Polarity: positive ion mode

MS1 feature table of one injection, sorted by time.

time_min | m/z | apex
1.52 | 198.941 | 1.5e4
1.52 | 285.103 | 1.4e4
1.52 | 77.039 | 1.3e4
1.52 | 88.023 | 1.0e4
1.52 | 350.835 | 8.8e3
1.52 | 100.112 | 7.8e3
1.52 | 368.844 | 7.3e3
1.52 | 151.035 | 6.9e3
1.52 | 491.826 | 6.5e3
1.52 | 101.949 | 3.2e3
1.52 | 216.951 | 3.1e3
1.53 | 185.559 | 4.3e3
1.53 | 257.975 | 1.3e4
1.53 | 255.000 | 4.4e3
1.53 | 182.985 | 3.6e3
1.54 | 239.966 | 4.7e3
1.55 | 110.008 | 1.7e4
1.56 | 236.070 | 2.1e4
1.56 | 158.961 | 5.3e3
1.56 | 325.919 | 3.9e3
1.57 | 216.086 | 3.2e3
1.58 | 239.969 | 3.8e3
1.58 | 218.151 | 8.9e3
1.62 | 215.092 | 7.5e3
1.63 | 257.979 | 1.3e4
1.64 | 231.907 | 4.3e3
1.64 | 263.928 | 3.2e3
1.65 | 189.053 | 3.4e3
1.65 | 325.915 | 3.1e3
1.66 | 254.997 | 5.2e3
1.66 | 157.103 | 4.6e3
1.67 | 147.989 | 3.7e3
1.68 | 308.954 | 4.0e3
1.68 | 239.966 | 4.7e3
1.69 | 289.926 | 6.7e3
1.69 | 306.060 | 5.3e3
1.69 | 357.076 | 4.1e3
1.69 | 338.948 | 4.0e3
1.70 | 290.086 | 8.3e3
1.70 | 291.964 | 4.1e3
1.70 | 275.987 | 3.4e3
1.71 | 290.944 | 1.4e4
1.71 | 108.536 | 5.7e3
1.71 | 145.000 | 5.6e3
1.71 | 204.044 | 4.6e3
1.71 | 130.016 | 4.6e3
1.72 | 274.965 | 5.2e3
1.72 | 239.969 | 4.4e3
1.72 | 160.987 | 1.8e4
1.74 | 187.055 | 1.5e4
1.74 | 220.023 | 1.4e4
1.74 | 257.979 | 1.4e4
1.74 | 79.018 | 1.3e4
1.74 | 118.122 | 1.1e4
1.74 | 241.999 | 3.3e3
1.74 | 239.966 | 4.6e3
1.75 | 236.986 | 3.2e3
1.75 | 271.916 | 3.1e3
1.75 | 162.007 | 6.8e3
1.76 | 629.098 | 3.4e3
1.76 | 171.992 | 3.5e3
1.76 | 315.646 | 3.3e3
1.77 | 334.026 | 5.4e3
1.77 | 293.075 | 5.0e3
1.77 | 220.999 | 4.9e3
1.77 | 375.113 | 4.0e3
1.77 | 527.160 | 6.1e3
1.78 | 134.116 | 2.1e4
1.78 | 159.027 | 1.3e4
1.78 | 250.077 | 4.2e3
1.78 | 325.916 | 3.1e3
1.79 | 257.975 | 1.3e4
1.79 | 920.273 | 4.8e3
1.80 | 185.022 | 1.3e4
1.82 | 167.011 | 1.1e4
1.82 | 294.045 | 3.7e3
1.82 | 417.201 | 3.4e3
1.82 | 297.106 | 6.6e3
1.82 | 316.688 | 3.8e3
1.83 | 169.045 | 5.9e3
1.83 | 255.000 | 3.8e3
1.83 | 246.206 | 3.6e3
1.83 | 192.066 | 1.9e4
1.83 | 209.091 | 1.0e4
1.84 | 255.945 | 1.2e4
1.84 | 257.979 | 1.2e4
1.84 | 146.058 | 1.1e4
1.84 | 202.013 | 5.8e3
1.84 | 239.962 | 5.0e3
1.84 | 174.053 | 4.1e3
1.84 | 250.080 | 3.6e3
1.85 | 255.942 | 1.2e4
1.85 | 603.259 | 5.5e3
1.85 | 321.107 | 4.8e3
1.85 | 258.130 | 4.2e3
1.85 | 323.180 | 3.2e3
1.86 | 351.164 | 2.1e4
1.86 | 370.139 | 7.0e3
1.87 | 668.030 | 1.1e4
1.87 | 388.010 | 6.7e3
1.87 | 383.010 | 4.0e3
1.87 | 346.033 | 2.2e4
1.87 | 327.060 | 2.1e4
1.87 | 542.067 | 2.0e4
1.87 | 653.110 | 1.9e4
1.87 | 355.039 | 1.9e4
1.87 | 136.062 | 1.6e4
1.87 | 334.520 | 7.5e3
1.87 | 278.071 | 6.8e3
1.87 | 338.048 | 6.4e3
1.87 | 691.062 | 6.0e3
1.87 | 397.013 | 5.0e3
1.87 | 375.552 | 4.3e3
1.87 | 330.058 | 3.9e3
1.87 | 367.563 | 3.1e3
1.88 | 112.050 | 1.7e4
1.88 | 556.007 | 5.7e3
1.88 | 335.058 | 5.6e3
1.88 | 574.129 | 4.1e3
1.88 | 247.167 | 3.4e3
1.88 | 363.036 | 3.4e3
1.88 | 124.086 | 3.3e3
1.88 | 354.030 | 1.7e4
1.88 | 153.040 | 1.5e4
1.88 | 550.118 | 1.2e4
1.88 | 307.063 | 9.3e3
1.88 | 310.176 | 7.8e3
1.88 | 294.537 | 5.0e3
1.88 | 518.056 | 5.0e3
1.89 | 479.580 | 1.7e4
1.89 | 480.076 | 6.1e3
1.89 | 517.528 | 3.7e3
1.89 | 588.064 | 3.1e3
1.89 | 498.554 | 9.5e3
1.89 | 707.051 | 6.1e3
1.89 | 487.575 | 3.7e3
1.90 | 254.161 | 3.7e3
1.90 | 487.042 | 3.7e3
1.90 | 336.023 | 3.1e3
1.90 | 263.071 | 1.9e4
1.90 | 234.059 | 1.2e4
1.90 | 391.092 | 9.5e3
1.90 | 286.574 | 8.3e3
1.90 | 117.057 | 6.9e3
1.90 | 210.050 | 5.0e3
1.90 | 564.153 | 4.7e3
1.90 | 385.083 | 4.6e3
1.91 | 119.071 | 2.2e4
1.91 | 267.029 | 1.9e4
1.91 | 131.049 | 1.5e4
1.91 | 204.033 | 1.5e4
1.91 | 93.070 | 1.4e4
1.91 | 534.191 | 1.4e4
1.91 | 302.001 | 1.2e4
1.91 | 77.038 | 1.2e4
1.91 | 453.065 | 1.2e4
1.91 | 188.066 | 1.1e4
1.91 | 388.086 | 8.1e3
1.91 | 245.061 | 7.9e3
1.91 | 467.079 | 6.1e3
1.91 | 233.552 | 5.5e3
1.91 | 272.021 | 5.4e3
1.91 | 518.214 | 4.5e3
1.91 | 654.097 | 4.5e3
1.91 | 247.128 | 4.4e3
1.91 | 470.626 | 4.0e3
1.91 | 572.642 | 3.8e3
1.91 | 328.550 | 3.8e3
1.91 | 380.096 | 3.6e3
1.91 | 107.049 | 3.4e3
1.91 | 353.139 | 3.1e3
1.91 | 333.991 | 1.5e4
1.91 | 556.162 | 4.2e3
1.91 | 447.594 | 3.6e3
1.91 | 174.015 | 3.1e3
1.92 | 352.001 | 5.0e3
1.92 | 589.139 | 1.4e4
1.92 | 439.598 | 1.0e4
1.92 | 279.092 | 7.7e3
1.92 | 458.570 | 6.6e3
1.92 | 592.611 | 3.9e3
1.92 | 544.826 | 3.2e3
1.92 | 627.357 | 3.1e3
1.93 | 573.145 | 2.1e4
1.93 | 306.050 | 1.4e4
1.93 | 314.047 | 5.2e3
1.93 | 287.076 | 4.0e3
1.93 | 447.055 | 3.8e3
1.93 | 476.038 | 3.7e3
1.93 | 611.582 | 3.5e3
1.93 | 611.093 | 3.2e3
1.93 | 298.114 | 1.3e4
1.93 | 315.056 | 4.6e3
1.93 | 357.252 | 3.5e3
1.94 | 617.203 | 2.0e4
1.94 | 440.091 | 9.6e3
1.94 | 459.066 | 5.9e3
1.94 | 468.069 | 4.0e3
1.94 | 244.165 | 3.5e3
1.94 | 357.248 | 3.5e3
